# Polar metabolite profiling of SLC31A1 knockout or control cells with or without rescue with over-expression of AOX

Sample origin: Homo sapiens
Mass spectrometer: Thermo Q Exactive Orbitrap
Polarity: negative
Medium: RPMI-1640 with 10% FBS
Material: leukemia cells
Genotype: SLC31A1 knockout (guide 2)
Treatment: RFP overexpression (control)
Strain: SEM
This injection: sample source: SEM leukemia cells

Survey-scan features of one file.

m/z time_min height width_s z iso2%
162.039 2.49 8.9e4 21 - -
147.067 2.49 8.9e4 11 - -
143.980 2.49 7.9e4 9 - -
171.999 2.52 1.5e6 14 1 -
115.076 2.52 1.0e6 33 - -
126.012 2.52 5.7e5 15 - -
192.067 2.52 2.5e5 30 - -
310.003 2.52 1.8e5 12 - -
128.009 2.52 1.8e5 14 - -
151.001 2.52 1.5e5 12 - -
130.051 2.52 1.5e5 60 - -
413.942 2.52 1.2e5 27 - -
150.998 2.52 1.2e5 23 - -
241.120 2.52 8.3e4 9 - -
179.000 2.54 4.0e5 9 - -
178.984 2.54 3.5e5 8 - -
133.995 2.54 3.5e5 67 - -
135.062 2.54 2.7e5 14 - -
483.024 2.54 2.2e5 27 - -
93.035 2.54 2.2e5 38 - -
118.030 2.54 2.1e5 66 - -
475.111 2.54 1.9e5 8 1 -
115.040 2.54 1.8e5 38 - -
259.034 2.54 1.3e5 11 - -
247.073 2.54 1.2e5 12 - -
173.018 2.54 1.0e5 38 - -
347.018 2.54 9.8e4 12 - -
266.013 2.54 8.0e4 6 - -
105.046 2.54 8.0e4 8 - -
419.004 2.56 7.8e4 32 - -
364.062 2.57 1.1e6 25 - -
148.987 2.57 3.7e5 6 - -
151.994 2.57 2.0e5 30 - -
112.040 2.57 8.4e4 39 - -
742.956 2.57 7.7e4 8 - -
448.967 2.59 1.0e6 53 1 -
224.978 2.59 7.0e5 53 - -
122.995 2.59 6.1e5 54 - -
179.989 2.59 3.5e5 70 - -
365.065 2.59 1.8e5 29 - -
442.933 2.59 1.5e5 15 1 -
223.980 2.59 1.2e5 17 - -
131.072 2.59 1.0e5 23 - -
137.998 2.59 9.3e4 24 - -
399.944 2.59 8.8e4 21 - -
119.062 2.59 7.8e4 8 - -
407.002 2.62 3.1e5 15 1 -
149.991 2.62 2.3e5 48 - -
135.002 2.62 1.8e5 60 - -
148.946 2.62 1.8e5 17 - -
225.981 2.62 1.0e5 9 - -
116.014 2.62 9.8e4 18 - -
150.039 2.62 9.3e4 15 - -
209.003 2.62 8.9e4 11 - -
344.980 2.62 8.7e4 6 - -
179.008 2.62 8.4e4 6 - -
352.972 2.62 8.4e4 6 - -
95.025 2.62 8.0e4 11 - -
123.056 2.64 1.8e5 35 - -
335.018 2.64 1.8e5 11 - -
174.997 2.64 1.6e5 45 - -
847.007 2.64 1.2e5 9 - -
222.971 2.64 1.2e5 18 - -
662.061 2.64 9.6e4 12 - -
195.012 2.64 9.1e4 6 - -
397.948 2.66 5.3e5 20 - -
332.006 2.66 1.8e5 9 - -
563.021 2.66 1.5e5 18 - -
179.992 2.67 4.2e5 63 - -
137.036 2.67 2.3e5 59 - -
130.931 2.67 1.8e5 34 - -
112.988 2.67 1.6e5 15 - -
135.945 2.67 1.4e5 47 - -
151.001 2.67 1.3e5 15 - -
183.103 2.67 1.2e5 6 - -
121.999 2.67 1.1e5 14 - -
167.046 2.67 1.1e5 12 - -
415.008 2.67 1.0e5 19 - -
137.063 2.67 9.7e4 21 - -
202.109 2.67 9.2e4 17 - -
347.035 2.67 9.0e4 29 - -
211.073 2.67 8.3e4 8 - -
734.009 2.67 8.2e4 6 - -
169.087 2.67 7.9e4 17 - -
101.061 2.69 4.6e5 33 - -
84.009 2.69 1.4e5 30 - -
181.062 2.69 9.8e4 12 - -
114.056 2.69 8.6e4 14 - -
152.035 2.69 7.7e4 15 - -
91.022 2.72 6.0e5 112 - -
190.055 2.72 3.9e5 23 - -
148.988 2.72 3.9e5 5 - -
353.050 2.72 3.1e5 14 1 -
135.051 2.72 2.2e5 9 - -
205.160 2.72 9.7e4 14 - -
408.980 2.72 9.7e4 12 - -
339.030 2.74 4.1e5 15 - -
178.984 2.74 4.6e5 14 - -
533.992 2.74 3.8e5 11 1 -
163.052 2.74 2.3e5 39 - -
144.030 2.74 2.0e5 33 - -
178.051 2.74 8.9e4 23 - -
222.973 2.74 8.3e4 6 - -
123.902 2.74 8.0e4 11 - -
121.030 2.77 9.7e5 31 - -
100.040 2.77 5.5e5 14 - -
113.024 2.77 5.4e5 42 - -
179.000 2.77 4.4e5 9 - -
178.986 2.77 3.8e5 14 - -
149.000 2.77 3.6e5 18 - -
179.056 2.77 2.1e5 11 - -
364.989 2.77 1.6e5 40 - -
149.043 2.77 1.5e5 15 - -
291.983 2.77 1.0e5 18 - -
241.119 2.77 7.9e4 5 - -
822.585 2.77 7.9e4 6 - -
83.014 2.79 5.8e5 43 - -
253.047 2.79 1.7e5 17 - -
143.072 2.79 1.4e5 42 - -
132.930 2.79 1.2e5 14 - -
87.045 2.79 1.1e5 33 - -
751.555 2.79 1.0e5 11 - -
163.985 2.79 9.8e4 41 - -
233.155 2.79 9.5e4 5 - -
179.000 2.82 4.2e5 22 - -
124.003 2.82 1.9e5 64 - -
179.046 2.82 1.5e5 20 - -
151.040 2.82 1.2e5 18 - -
136.041 2.82 1.2e5 20 - -
742.543 2.82 1.1e5 21 - -
142.999 2.82 1.1e5 15 - -
99.045 2.82 8.9e4 14 - -
337.980 2.82 8.6e4 15 - -
767.548 2.82 8.4e4 6 - -
198.041 2.82 8.4e4 8 - -
132.987 2.82 8.0e4 11 - -
468.954 2.84 2.9e5 36 - -
366.971 2.84 5.4e5 27 - -
378.989 2.84 4.2e5 27 - -
492.878 2.84 1.2e5 25 - -
480.892 2.84 9.2e4 14 - -
88.988 2.84 8.5e4 23 - -
209.057 2.87 3.0e5 31 - -
148.946 2.87 1.7e5 28 - -
290.979 2.89 5.4e5 24 - -
256.047 2.89 4.6e5 18 - -
227.021 2.89 3.3e5 28 - -
383.966 2.89 2.7e5 30 - -
204.981 2.89 1.8e5 10 - -
173.009 2.89 9.8e4 11 - -
213.041 2.89 9.2e4 18 - -
456.972 2.89 8.4e4 24 - -
209.009 2.89 7.8e4 12 - -
490.882 2.92 4.8e5 36 - -
412.956 2.92 4.7e5 18 1 -
151.005 2.92 4.5e5 64 - -
382.974 2.92 3.9e5 27 - -
257.031 2.92 3.3e5 17 - -
321.966 2.92 1.6e5 22 - -
238.072 2.92 1.2e5 7 - -
166.015 2.92 1.1e5 9 - -
129.031 2.92 1.1e5 20 - -
125.025 2.92 9.8e4 11 - -
163.985 2.92 8.7e4 6 - -
789.554 2.92 8.3e4 6 - -
166.999 2.94 5.7e5 16 - -
150.998 2.94 1.5e5 14 - -
151.001 2.94 1.2e5 7 - -
167.994 2.97 1.1e6 18 - -
320.973 2.97 2.5e5 13 - -
162.993 2.97 2.2e5 60 - -
276.981 2.97 1.8e5 15 - -
287.998 2.97 1.2e5 21 - -
222.015 2.97 8.1e4 7 - -
672.911 2.97 7.8e4 13 - -
461.908 2.99 5.3e5 27 - -
149.994 2.99 3.5e5 64 - -
149.000 2.99 3.3e5 12 - -
180.996 2.99 2.8e5 67 - -
171.030 2.99 2.1e5 13 - -
130.017 2.99 1.6e5 33 - -
115.004 2.99 1.5e5 13 - -
153.031 2.99 1.4e5 32 - -
380.057 2.99 1.1e5 10 - -
279.045 2.99 7.7e4 6 - -
462.902 3.01 2.0e5 28 - -
124.991 3.02 1.4e6 13 - -
122.003 3.02 8.5e5 70 - -
169.015 3.02 3.4e5 16 - -
94.996 3.02 2.5e5 9 - -
152.982 3.02 2.2e5 6 - -
186.005 3.02 2.1e5 16 - -
106.996 3.02 2.1e5 9 - -
414.920 3.02 2.0e5 25 - -
193.062 3.02 1.8e5 21 - -
491.885 3.02 1.4e5 6 - -
179.046 3.02 1.3e5 6 - -
191.020 3.02 1.2e5 18 - -
263.955 3.02 9.7e4 10 - -
139.004 3.02 9.2e4 10 - -
135.030 3.04 1.3e6 15 - -
151.964 3.04 8.7e5 33 - -
392.987 3.04 2.9e5 22 - -
171.013 3.04 1.8e5 18 - -
192.049 3.04 1.8e5 15 - -
552.935 3.04 1.7e5 15 - -
877.873 3.04 1.6e5 7 - -
145.051 3.04 1.6e5 28 - -
80.980 3.04 1.5e5 9 - -
426.702 3.04 1.5e5 7 - -
404.930 3.04 1.3e5 13 - -
325.021 3.04 1.1e5 9 - -
89.024 3.07 1.1e6 18 - -
117.019 3.07 9.3e5 16 - -
195.004 3.07 7.7e5 73 - -
141.020 3.07 2.1e5 12 - -
179.056 3.07 2.0e5 19 - -
116.035 3.07 1.8e5 30 - -
125.997 3.07 1.6e5 6 - -
149.043 3.07 1.3e5 9 - -
185.112 3.07 1.1e5 6 - -
185.028 3.07 1.1e5 7 - -
426.891 3.09 5.7e5 6 - -
152.972 3.09 1.2e6 27 - -
161.009 3.09 5.9e5 12 - -
876.870 3.09 4.1e5 12 - -
154.015 3.09 3.7e5 24 - -
216.933 3.09 3.3e5 25 - -
106.996 3.09 3.3e5 6 - -
155.963 3.09 3.0e5 12 - -
186.965 3.09 2.7e5 12 - -
174.997 3.09 1.6e5 9 - -
367.981 3.09 1.3e5 9 - -
428.874 3.11 1.1e5 7 - -
398.002 3.11 1.1e5 21 - -
153.989 3.12 4.2e5 9 - -
168.966 3.12 4.1e5 30 - -
151.998 3.12 2.7e5 66 - -
269.031 3.12 2.3e5 19 - -
308.960 3.12 2.0e5 12 - -
83.991 3.12 1.2e5 9 - -
224.987 3.12 1.1e5 11 - -
135.945 3.12 1.1e5 7 - -
96.999 3.12 9.2e4 6 - -
136.994 3.14 1.2e6 63 - -
123.009 3.14 9.0e5 7 - -
396.999 3.14 8.6e5 31 - -
426.914 3.14 7.6e5 18 - -
856.886 3.14 7.3e5 9 - -
855.892 3.14 6.7e5 10 - -
367.971 3.14 6.4e5 30 - -
179.001 3.14 4.5e5 18 - -
147.030 3.14 4.5e5 40 - -
71.014 3.14 3.3e5 16 - -
448.921 3.14 3.0e5 17 - -
886.860 3.14 2.8e5 13 - -
87.045 3.14 2.7e5 16 - -
293.953 3.14 2.4e5 8 - -
138.002 3.14 2.4e5 90 - -
127.968 3.14 2.1e5 9 - -
221.022 3.14 1.7e5 6 - -
382.008 3.14 9.5e4 6 - -
194.011 3.17 1.4e6 98 - -
156.966 3.17 7.3e5 27 - -
153.007 3.17 6.1e5 22 - -
295.964 3.17 3.2e5 7 - -
127.976 3.17 3.2e5 16 - -
105.022 3.17 2.0e5 9 - -
368.975 3.17 1.8e5 6 - -
151.001 3.17 1.6e5 7 - -
255.063 3.17 1.4e5 9 - -
228.052 3.17 1.4e5 4 - -
150.986 3.19 5.7e5 27 - -
383.950 3.19 4.4e5 20 - -
260.923 3.19 3.5e5 25 - -
165.997 3.19 3.1e5 69 - -
106.736 3.19 3.0e5 18 - -
199.976 3.19 2.5e5 7 - -
334.017 3.19 1.9e5 4 - -
230.947 3.22 9.2e5 27 - -
229.954 3.22 4.2e5 15 - -
200.956 3.22 3.4e5 16 - -
133.051 3.22 2.5e5 16 - -
166.985 3.22 2.4e5 64 - -
147.057 3.22 2.2e5 9 - -
430.931 3.24 1.0e6 31 1 -
426.878 3.24 8.0e5 16 - -
426.999 3.24 6.8e5 21 - -
335.947 3.24 2.1e5 12 - -
257.872 3.24 4.3e5 6 - -
151.994 3.24 3.2e5 39 - -
340.954 3.27 1.1e6 28 - -
339.962 3.27 1.1e6 26 - -
94.996 3.27 7.2e5 6 - -
152.983 3.27 5.4e5 12 - -
187.961 3.27 5.0e5 10 - -
290.957 3.27 4.9e5 11 - -
145.014 3.27 4.8e5 120 - -
231.955 3.27 3.9e5 3 - -
268.047 3.27 3.8e5 13 - -
165.993 3.27 3.4e5 69 - -
294.961 3.29 1.5e6 34 - -
106.996 3.29 1.2e6 9 - -
128.035 3.29 7.0e5 121 - -
520.964 3.29 6.0e5 12 - -
212.965 3.29 5.6e5 15 - -
384.944 3.31 4.5e5 17 - -
824.913 3.31 1.1e6 9 - -
257.868 3.31 8.0e5 6 - -
73.029 3.31 7.8e5 10 - -
307.003 3.31 7.1e5 6 - -
114.968 3.31 6.8e5 18 - -
812.925 3.31 5.4e5 7 - -
125.997 3.31 3.6e5 12 - -
92.014 3.31 3.5e5 16 - -
197.977 3.34 1.1e6 4 - -
220.019 3.34 1.0e6 6 - -
169.996 3.34 6.0e5 6 - -
416.947 3.34 4.9e5 7 - -
127.004 3.34 4.2e5 24 - -
302.967 3.34 4.0e5 22 - -
108.003 3.34 4.0e5 9 - -
139.023 3.36 5.1e5 9 - -
395.048 3.38 8.6e5 7 - -
127.972 3.39 1.0e6 25 - -
185.961 3.39 9.4e5 27 - -
83.014 3.39 5.3e5 7 - -
394.880 3.41 7.8e5 5 - -
82.996 3.41 7.5e5 6 - -
243.989 3.43 6.8e5 7 - -
154.994 3.44 9.2e5 13 - -
87.996 3.44 7.9e5 15 - -
235.978 3.44 5.5e5 6 - -
260.013 3.46 5.4e5 9 - -
303.957 3.46 4.8e5 7 - -
307.003 3.46 1.6e6 12 - -
201.021 3.46 1.5e6 15 - -
76.748 3.46 7.4e5 6 - -
111.994 3.49 1.4e6 13 - -
258.026 3.51 1.0e6 11 - -
154.995 3.51 1.6e6 34 - -
261.958 3.51 9.4e5 9 - -
167.988 3.51 8.9e5 18 - -
306.843 3.51 6.1e5 6 - -
175.486 3.54 1.5e6 15 - -
394.749 3.54 1.2e6 3 - -
234.970 3.54 9.0e5 13 - -
201.002 3.56 1.6e6 15 - -
823.917 3.56 1.4e6 25 - -
168.046 3.56 9.9e5 10 - -
257.937 3.58 1.1e6 7 - -
138.980 3.58 1.6e6 6 - -
153.988 3.58 1.5e6 21 - -
198.014 3.58 1.4e6 6 - -
87.996 3.58 1.2e6 7 - -
305.979 3.58 1.1e6 13 - -
228.997 3.58 5.7e5 3 - -
306.957 3.60 1.5e6 10 - -
278.998 3.61 9.3e5 6 - -
226.018 3.66 1.4e6 4 - -
228.997 3.66 1.2e6 4 - -
228.008 3.66 9.5e5 18 - -
302.015 3.73 7.8e5 15 - -
241.974 3.73 1.5e6 10 - -
235.978 3.73 1.4e6 16 - -
78.906 3.73 8.2e5 29 - -
168.046 3.76 1.6e6 12 - -
139.023 3.76 1.5e6 18 - -
122.007 3.78 1.4e6 6 - -
123.009 3.78 1.0e6 6 - -
307.128 3.81 1.3e6 6 - -
178.987 3.81 1.2e6 6 - -
228.997 3.81 1.1e6 4 - -
108.004 3.83 1.5e6 12 - -
234.985 3.83 1.2e6 9 - -
263.973 3.83 1.0e6 11 - -
243.988 3.85 9.7e5 16 - -
136.994 3.86 1.0e6 7 - -
176.984 3.88 1.4e6 16 - -
147.015 3.88 1.1e6 15 - -
169.995 3.95 1.5e6 6 - -
139.030 3.95 1.2e6 12 - -
306.841 3.95 1.1e6 4 - -
227.011 3.95 8.4e5 7 - -
235.978 3.97 9.8e5 4 - -
241.974 3.98 1.5e6 6 - -
202.014 4.00 1.0e6 7 - -
307.127 4.00 8.8e5 6 - -
88.106 4.03 1.1e6 9 - -
243.989 4.05 1.1e6 11 - -
618.959 4.05 1.4e6 21 - -
175.976 4.05 1.1e6 9 - -
257.938 4.08 1.4e6 3 - -
138.002 4.08 1.1e6 7 - -
138.943 4.10 1.1e6 10 - -
241.975 4.13 1.2e6 3 - -
76.748 4.15 1.4e6 18 - -
257.865 4.17 1.6e6 4 - -
258.034 4.17 1.0e6 6 - -
260.013 4.17 1.0e6 21 - -
